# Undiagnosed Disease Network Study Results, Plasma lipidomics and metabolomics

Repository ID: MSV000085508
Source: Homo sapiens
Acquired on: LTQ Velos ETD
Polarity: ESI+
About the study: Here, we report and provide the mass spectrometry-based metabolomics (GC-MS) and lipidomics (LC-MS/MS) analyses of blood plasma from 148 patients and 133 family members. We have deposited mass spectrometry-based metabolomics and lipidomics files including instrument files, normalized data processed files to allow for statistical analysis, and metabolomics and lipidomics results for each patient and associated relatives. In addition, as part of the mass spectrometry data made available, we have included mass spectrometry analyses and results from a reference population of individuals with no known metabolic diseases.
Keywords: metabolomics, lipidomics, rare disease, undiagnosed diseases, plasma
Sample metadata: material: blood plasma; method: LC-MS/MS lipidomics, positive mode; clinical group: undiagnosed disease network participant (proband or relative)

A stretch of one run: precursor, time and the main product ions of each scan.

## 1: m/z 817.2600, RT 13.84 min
STRONG, above 25% of base peak: 219.113, 283.140, 557.447, 575.662, 799.670. MEDIUM, 5-25%: 181.114, 185.180, 255.181, 265.143, 267.259, 293.826, 353.352, 357.321, 410.763, 459.287, 470.095, 480.242, 498.025, 504.398, 576.354, 666.826, 688.412, 744.631, 756.284, 768.828, 798.545. WEAK, below 5%: 520.096.

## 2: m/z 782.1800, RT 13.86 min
STRONG, above 25% of base peak: 433.176, 746.384, 747.156. MEDIUM, 5-25%: 183.989, 282.926, 300.897, 356.993, 373.114, 374.038, 431.062, 449.043, 505.211, 506.129, 507.099, 508.099, 509.070, 722.621, 764.647.

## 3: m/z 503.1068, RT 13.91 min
STRONG, above 25% of base peak: 147.066, 149.045, 221.084, 264.269, 281.051, 299.062, 344.977, 415.037. MEDIUM, 5-25%: 167.056, 239.094, 265.273, 326.966, 341.018, 359.028.

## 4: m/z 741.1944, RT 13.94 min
STRONG, above 25% of base peak: 656.279, 682.499, 705.619, 711.044, 723.632, 724.549. MEDIUM, 5-25%: 215.196, 295.341, 307.269, 314.177, 321.246, 325.072, 331.281, 403.412, 404.104, 429.096, 461.180, 467.272, 569.590, 579.534, 581.497, 599.348, 605.050, 610.418, 616.791, 637.216, 642.933, 665.583, 678.197, 679.973, 680.750, 681.549, 683.522, 697.337, 718.621, 722.736.

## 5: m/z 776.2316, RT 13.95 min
STRONG, above 25% of base peak: 184.074, 223.064, 281.052, 285.010, 299.062, 341.018, 355.071, 359.029. MEDIUM, 5-25%: 149.045, 225.043, 266.999, 371.100, 415.037, 429.090, 439.286.

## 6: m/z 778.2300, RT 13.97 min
STRONG, above 25% of base peak: 505.024, 743.055. MEDIUM, 5-25%: 281.007, 282.044, 282.927, 297.092, 297.919, 355.072, 356.039, 357.047, 371.117, 372.144, 373.105, 429.092, 430.067, 431.111, 445.075, 446.067, 446.999, 503.066, 504.022, 521.142, 696.451, 726.971, 741.329, 742.049. WEAK, below 5%: 299.120, 389.096, 520.126, 695.503, 719.441.

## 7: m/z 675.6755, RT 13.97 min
STRONG, above 25% of base peak: 184.074, 185.077. MEDIUM, 5-25%: 186.078.

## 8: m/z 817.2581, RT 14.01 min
STRONG, above 25% of base peak: 184.074, 219.174, 283.019. MEDIUM, 5-25%: 514.453, 535.472, 636.436.

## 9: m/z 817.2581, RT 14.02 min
STRONG, above 25% of base peak: 219.041, 282.917, 697.495, 744.420, 799.605. MEDIUM, 5-25%: 183.938, 496.372, 497.312, 525.602, 526.355, 535.403, 557.429, 575.438, 688.346, 695.516, 696.536, 743.205, 757.288, 798.660, 800.634. WEAK, below 5%: 470.246.

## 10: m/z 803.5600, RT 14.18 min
STRONG, above 25% of base peak: 219.112, 220.128, 786.364. MEDIUM, 5-25%: 203.077, 204.061, 221.121, 730.323, 785.218.

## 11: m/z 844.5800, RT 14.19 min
STRONG, above 25% of base peak: 502.551, 520.378, 553.395, 584.546, 626.107, 644.300, 759.326, 784.656, 785.565, 788.641, 825.654. MEDIUM, 5-25%: 184.050, 264.200, 309.266, 426.005, 440.242, 462.417, 490.891, 506.971, 538.706, 659.338, 661.816, 674.456, 689.203, 690.278, 696.854, 708.716, 749.615, 769.790, 781.286, 782.427, 783.636, 786.940, 800.594, 804.872, 826.624.

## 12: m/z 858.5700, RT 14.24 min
STRONG, above 25% of base peak: 421.984, 604.232, 640.267, 673.407, 773.151, 773.990, 798.478, 822.440, 840.405, 858.564. MEDIUM, 5-25%: 219.106, 290.103, 515.517, 536.439, 596.233, 620.059, 638.950, 643.132, 675.402, 695.342, 696.447, 713.543, 722.086, 727.446, 729.514, 738.166, 755.448, 757.503, 782.053, 787.688, 794.874, 799.433, 816.188, 828.397, 839.748, 841.547.

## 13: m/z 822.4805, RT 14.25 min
STRONG, above 25% of base peak: 604.279, 766.421. MEDIUM, 5-25%: 548.331, 737.316, 804.579. WEAK, below 5%: 763.533.

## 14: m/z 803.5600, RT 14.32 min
STRONG, above 25% of base peak: 184.073, 219.174, 220.178. MEDIUM, 5-25%: 221.181. WEAK, below 5%: 185.077.

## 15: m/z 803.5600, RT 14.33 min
STRONG, above 25% of base peak: 219.167, 220.164, 786.497. MEDIUM, 5-25%: 203.103, 204.135, 221.233, 413.316, 730.463, 785.776. WEAK, below 5%: 729.600.

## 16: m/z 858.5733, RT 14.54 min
STRONG, above 25% of base peak: 773.156, 773.920, 798.444, 800.676, 822.652, 840.538. MEDIUM, 5-25%: 498.428, 522.066, 534.545, 537.619, 584.950, 676.378, 681.107, 696.396, 700.121, 719.932, 722.885, 733.344, 744.771, 746.545, 753.613, 761.558, 769.598, 770.669, 774.592, 777.543, 794.893, 796.608, 797.609, 799.573, 808.705, 813.497, 814.723, 816.826, 839.355, 841.371.

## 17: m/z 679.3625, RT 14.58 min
STRONG, above 25% of base peak: 661.468, 662.476. MEDIUM, 5-25%: 183.959, 535.623, 594.175, 595.080, 619.317, 620.722, 621.511, 623.420, 643.348, 660.575. WEAK, below 5%: 581.489, 618.450.

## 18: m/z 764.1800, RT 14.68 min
STRONG, above 25% of base peak: 184.074, 536.969. MEDIUM, 5-25%: 99.049, 151.889, 191.990, 199.990, 200.941, 222.176, 281.322, 328.772, 329.106, 342.727, 347.707, 364.019, 444.522, 739.278, 745.292.

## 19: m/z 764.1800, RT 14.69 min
STRONG, above 25% of base peak: 747.045. MEDIUM, 5-25%: 625.159, 656.536, 657.190, 713.231, 729.128, 745.882. WEAK, below 5%: 679.376.

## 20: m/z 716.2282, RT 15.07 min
STRONG, above 25% of base peak: 237.080, 281.051, 285.010, 341.018, 355.070, 359.029. MEDIUM, 5-25%: 149.045, 223.064, 225.043, 266.999, 299.062, 371.102, 429.089. WEAK, below 5%: 221.084.

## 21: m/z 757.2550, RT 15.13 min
STRONG, above 25% of base peak: 697.414, 698.436, 738.487, 739.514. MEDIUM, 5-25%: 184.012, 335.076, 475.280, 493.288, 496.429, 499.288, 503.326, 522.376, 559.417, 568.347, 574.542, 583.522, 594.537, 615.710, 621.358, 658.935, 669.458, 672.152, 675.306, 681.746, 683.229, 699.348, 700.510, 701.500, 711.631, 721.131, 727.347, 740.547. WEAK, below 5%: 573.462, 695.698, 708.467, 728.433.

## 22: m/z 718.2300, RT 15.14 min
STRONG, above 25% of base peak: 237.080, 239.077, 285.010, 341.018, 343.016, 355.070, 356.071, 357.068, 359.028, 361.027. MEDIUM, 5-25%: 145.137, 147.064, 148.935, 149.045, 184.074, 223.065, 224.064, 225.046, 238.080, 266.997, 268.997, 276.154, 281.052, 282.051, 283.049, 286.012, 287.008, 299.061, 301.056, 311.102, 342.019, 360.029, 373.102, 387.451, 430.093, 431.091.

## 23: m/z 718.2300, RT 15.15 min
STRONG, above 25% of base peak: 429.096, 430.063, 431.071, 447.118, 669.178, 683.103. MEDIUM, 5-25%: 281.080, 297.078, 299.201, 355.018, 356.107, 357.203, 371.101, 372.070, 373.125, 445.077, 446.120, 521.169, 653.192, 667.324, 668.361. WEAK, below 5%: 343.147.

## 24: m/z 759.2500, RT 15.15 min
STRONG, above 25% of base peak: 183.966, 281.134, 699.472, 701.439, 740.541, 741.680. MEDIUM, 5-25%: 184.927, 186.099, 252.942, 282.034, 299.081, 355.198, 374.297, 381.362, 429.088, 438.270, 472.011, 481.672, 500.379, 503.140, 504.110, 516.554, 520.288, 551.256, 573.385, 587.122, 613.342, 615.466, 623.723, 674.039, 674.995, 697.938, 700.397, 715.319, 723.673, 750.415.

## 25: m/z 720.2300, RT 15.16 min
STRONG, above 25% of base peak: 184.073, 237.079, 357.068. MEDIUM, 5-25%: 223.063, 238.081, 239.076, 283.049, 287.009, 301.059, 343.017, 344.015, 345.014, 355.070, 356.071, 358.067, 359.065, 361.027, 363.025, 431.096. WEAK, below 5%: 185.077, 227.043, 235.207, 240.077, 266.181, 304.024, 341.023, 373.095, 433.092, 525.996, 711.072.

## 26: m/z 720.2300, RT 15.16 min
STRONG, above 25% of base peak: 431.080, 432.072, 433.086, 447.169, 449.164, 465.437, 466.381, 671.131, 685.117. MEDIUM, 5-25%: 184.137, 298.215, 342.208, 357.204, 358.234, 359.161, 373.113, 374.085, 375.159, 429.196, 430.140, 445.245, 446.199, 448.217, 523.181, 655.178, 669.080, 670.234, 701.626, 702.659. WEAK, below 5%: 297.106, 355.143, 356.138, 372.086, 537.535.

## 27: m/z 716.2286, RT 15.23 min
STRONG, above 25% of base peak: 237.080, 281.052, 285.010, 341.018, 355.070, 359.029. MEDIUM, 5-25%: 149.045, 223.064, 225.043, 266.999, 299.062, 371.102, 429.089.

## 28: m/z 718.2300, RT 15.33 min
STRONG, above 25% of base peak: 429.064, 430.068, 431.107, 669.177, 683.090. MEDIUM, 5-25%: 184.050, 281.092, 299.046, 355.152, 356.077, 356.992, 371.173, 373.059, 445.202, 446.261, 447.054, 521.075, 653.096, 658.559, 659.442, 667.138, 668.294, 699.496, 700.452, 701.528. WEAK, below 5%: 372.039.

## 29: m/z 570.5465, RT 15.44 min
STRONG, above 25% of base peak: 225.090, 272.209. MEDIUM, 5-25%: 123.010, 135.036, 149.017, 254.192, 271.287, 328.237, 371.129, 496.438, 553.340. WEAK, below 5%: 120.968, 136.972.

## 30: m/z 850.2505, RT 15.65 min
STRONG, above 25% of base peak: 281.051, 285.010, 299.062, 341.018, 355.070, 359.029. MEDIUM, 5-25%: 149.045, 184.073, 223.064, 225.043, 266.999, 371.103, 429.090, 667.470. WEAK, below 5%: 697.660.

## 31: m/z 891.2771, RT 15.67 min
STRONG, above 25% of base peak: 302.997, 504.359, 545.187, 609.447, 631.485, 745.582, 793.574, 816.476, 831.426, 873.487. MEDIUM, 5-25%: 270.910, 283.065, 497.127, 506.374, 570.492, 592.346, 619.963, 622.776, 641.760, 649.153, 666.218, 706.405, 717.538, 728.445, 729.401, 752.836, 789.096, 803.406, 804.563, 806.370, 812.743, 817.396, 833.314, 837.097, 854.443, 872.657.

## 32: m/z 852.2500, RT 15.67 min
STRONG, above 25% of base peak: 355.041, 356.050, 357.026, 817.139. MEDIUM, 5-25%: 281.013, 282.284, 282.995, 341.000, 371.064, 372.090, 373.060, 429.042, 430.145, 431.042, 445.059, 446.114, 447.053, 503.146, 504.130, 505.054, 521.099, 570.624, 579.146, 592.490, 815.295, 816.344. WEAK, below 5%: 297.153, 577.049.

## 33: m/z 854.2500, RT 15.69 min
STRONG, above 25% of base peak: 184.074, 283.019, 357.066, 767.460. MEDIUM, 5-25%: 130.157, 284.022, 342.680, 343.851, 355.070, 364.907, 401.871, 545.742, 592.414, 596.544.

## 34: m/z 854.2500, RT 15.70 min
STRONG, above 25% of base peak: 357.040, 818.987. MEDIUM, 5-25%: 283.041, 343.020, 355.000, 356.033, 358.135, 359.073, 373.144, 431.001, 447.136, 505.086, 506.113, 507.127, 580.170, 767.453. WEAK, below 5%: 371.029, 432.103, 445.127, 448.030, 449.162, 581.094, 817.373.

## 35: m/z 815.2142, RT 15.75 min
STRONG, above 25% of base peak: 526.186, 573.261, 728.458. MEDIUM, 5-25%: 184.074, 504.240.

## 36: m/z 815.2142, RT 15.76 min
STRONG, above 25% of base peak: 573.266, 728.427. MEDIUM, 5-25%: 526.126.

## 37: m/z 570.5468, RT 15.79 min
STRONG, above 25% of base peak: 225.171, 272.261, 514.335. MEDIUM, 5-25%: 134.998, 137.065, 149.100, 254.267, 271.286, 328.306, 496.423, 553.351. WEAK, below 5%: 121.013, 123.113, 151.092, 163.118, 552.370.

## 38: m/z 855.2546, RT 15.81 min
STRONG, above 25% of base peak: 356.961, 359.081, 768.428, 820.404, 821.091, 838.685. MEDIUM, 5-25%: 224.960, 266.889, 270.833, 355.069, 356.135, 358.059, 360.958, 373.022, 431.043, 432.004, 432.829, 447.064, 475.261, 507.149, 508.994, 522.218, 601.257, 610.568, 633.386, 694.399, 711.294, 713.365, 735.590, 769.350, 770.540, 786.397, 797.196, 812.129, 818.970, 837.852.

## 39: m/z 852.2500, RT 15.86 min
STRONG, above 25% of base peak: 355.083, 356.072, 357.041, 817.086. MEDIUM, 5-25%: 266.120, 281.107, 283.019, 297.173, 298.956, 341.046, 343.061, 371.118, 372.129, 391.043, 428.883, 431.074, 445.135, 446.349, 447.100, 505.193, 519.086, 579.162, 594.639, 815.056, 816.256. WEAK, below 5%: 223.062, 282.056, 284.883, 373.184, 430.214, 503.115, 504.580, 570.807.

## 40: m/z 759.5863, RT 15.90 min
STRONG, above 25% of base peak: 184.158, 281.059, 504.021, 505.256, 570.544, 574.722, 700.488, 740.681, 741.831, 742.556, 759.588. MEDIUM, 5-25%: 185.217, 186.197, 233.259, 282.100, 283.166, 299.217, 403.357, 428.948, 430.155, 467.121, 503.054, 521.347, 547.519, 569.333, 572.695, 573.589, 576.384, 597.527, 623.311, 648.506, 677.189, 701.648, 716.136, 720.755, 723.597.
